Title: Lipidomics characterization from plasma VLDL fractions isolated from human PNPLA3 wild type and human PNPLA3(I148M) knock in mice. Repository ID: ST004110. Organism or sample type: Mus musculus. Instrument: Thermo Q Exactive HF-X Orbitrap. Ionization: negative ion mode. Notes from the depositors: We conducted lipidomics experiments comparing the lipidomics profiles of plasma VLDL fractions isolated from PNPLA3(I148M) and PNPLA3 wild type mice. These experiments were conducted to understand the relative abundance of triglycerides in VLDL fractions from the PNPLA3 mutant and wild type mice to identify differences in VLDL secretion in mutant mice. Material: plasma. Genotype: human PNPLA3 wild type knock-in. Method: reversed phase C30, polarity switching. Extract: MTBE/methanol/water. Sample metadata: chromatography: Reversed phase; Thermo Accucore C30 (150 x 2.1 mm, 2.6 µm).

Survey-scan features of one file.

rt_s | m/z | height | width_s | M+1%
697 | 624.859 | 1.4e5 | 34 | -
697 | 342.053 | 9.3e4 | 48 | -
697 | 576.883 | 8.5e4 | 35 | -
698 | 812.547 | 3.0e5 | 10 | 54
699 | 248.731 | 9.5e4 | 23 | -
699 | 372.127 | 8.6e4 | 12 | -
699 | 249.120 | 9.2e4 | 19 | -
700 | 556.872 | 7.4e4 | 18 | -
701 | 249.008 | 2.5e5 | 9 | -
701 | 224.983 | 1.4e5 | 79 | -
701 | 353.955 | 7.1e4 | 24 | -
701 | 582.882 | 7.1e4 | 8 | -
702 | 248.941 | 3.1e5 | 14 | -
702 | 263.985 | 1.9e5 | 17 | -
702 | 249.964 | 9.8e4 | 4 | -
702 | 362.942 | 7.5e4 | 19 | -
704 | 876.578 | 2.0e5 | 10 | 48
704 | 294.954 | 9.8e4 | 42 | -
704 | 304.914 | 8.3e4 | 19 | -
705 | 249.002 | 3.2e5 | 54 | -
705 | 249.964 | 1.0e5 | 7 | -
706 | 861.542 | 1.0e5 | 9 | -
706 | 736.494 | 8.0e4 | 4 | -
707 | 838.562 | 1.7e5 | 9 | -
707 | 325.184 | 7.8e4 | 5 | -
707 | 838.949 | 1.3e5 | 42 | -
707 | 311.169 | 9.1e4 | 59 | -
708 | 257.939 | 1.8e5 | 28 | -
709 | 250.981 | 7.7e4 | 22 | -
710 | 242.944 | 2.6e5 | 251 | -
710 | 248.827 | 9.4e4 | 11 | -
711 | 738.509 | 9.3e4 | 6 | -
711 | 384.948 | 7.5e4 | 24 | -
712 | 249.006 | 3.0e5 | 11 | -
712 | 281.084 | 2.7e5 | 148 | -
712 | 839.565 | 1.0e5 | 15 | -
714 | 868.535 | 1.1e5 | 10 | -
714 | 280.090 | 8.6e4 | 17 | -
714 | 249.116 | 8.2e4 | 16 | -
715 | 224.979 | 9.5e4 | 8 | -
715 | 598.922 | 7.9e4 | 12 | -
715 | 243.061 | 7.6e4 | 10 | -
715 | 413.091 | 7.3e4 | 13 | -
716 | 310.931 | 2.0e5 | 57 | -
716 | 452.923 | 1.1e5 | 38 | -
717 | 384.936 | 2.9e5 | 103 | -
717 | 812.629 | 1.0e5 | 10 | -
719 | 249.964 | 1.3e5 | 9 | -
720 | 358.087 | 7.3e4 | 10 | -
721 | 550.945 | 1.1e5 | 17 | -
721 | 770.515 | 9.1e4 | 5 | -
721 | 248.830 | 7.9e4 | 5 | -
721 | 536.929 | 1.9e5 | 17 | -
721 | 552.943 | 1.4e5 | 10 | -
721 | 414.125 | 7.4e4 | 15 | -
722 | 859.536 | 2.8e5 | 7 | 66
722 | 760.559 | 1.5e5 | 7 | -
722 | 658.820 | 1.1e5 | 9 | -
722 | 540.924 | 1.0e5 | 41 | -
724 | 352.854 | 2.3e5 | 4 | -
725 | 933.574 | 2.1e5 | 11 | 65
725 | 687.544 | 2.0e5 | 9 | 61
725 | 727.601 | 1.2e5 | 23 | -
725 | 424.934 | 1.1e5 | 17 | -
725 | 229.037 | 9.9e4 | 13 | -
725 | 450.994 | 8.4e4 | 13 | -
726 | 253.145 | 2.2e5 | 15 | -
726 | 534.867 | 2.2e5 | 32 | -
726 | 212.897 | 2.0e5 | 9 | -
726 | 964.542 | 1.4e5 | 7 | -
726 | 483.443 | 1.2e5 | 19 | -
726 | 397.369 | 9.9e4 | 30 | -
726 | 851.100 | 8.4e4 | 7 | -
726 | 262.124 | 7.8e4 | 4 | -
726 | 436.978 | 7.3e4 | 12 | -
727 | 212.891 | 3.0e5 | 9 | -
727 | 840.534 | 2.7e5 | 10 | 48
727 | 851.469 | 2.1e5 | 7 | -
727 | 980.520 | 1.9e5 | 8 | 62
727 | 1048.506 | 9.6e4 | 8 | -
727 | 467.448 | 9.1e4 | 17 | -
727 | 434.981 | 8.8e4 | 12 | -
727 | 232.932 | 8.7e4 | 7 | -
727 | 303.132 | 8.0e4 | 11 | -
728 | 790.541 | 3.4e5 | 10 | 51
728 | 986.537 | 2.9e5 | 14 | 62
728 | 1055.533 | 8.4e4 | 9 | -
728 | 732.626 | 1.1e5 | 24 | -
728 | 851.005 | 1.1e5 | 10 | -
728 | 455.411 | 1.1e5 | 17 | -
728 | 510.891 | 9.9e4 | 17 | -
729 | 753.543 | 2.4e5 | 6 | 34
730 | 474.908 | 1.5e5 | 49 | -
730 | 474.933 | 1.4e5 | 12 | -
731 | 248.730 | 1.6e5 | 20 | -
731 | 454.901 | 1.3e5 | 17 | -
731 | 750.531 | 1.3e5 | 8 | -
731 | 462.889 | 1.1e5 | 49 | -
731 | 544.852 | 8.7e4 | 19 | -
731 | 248.827 | 8.3e4 | 15 | -
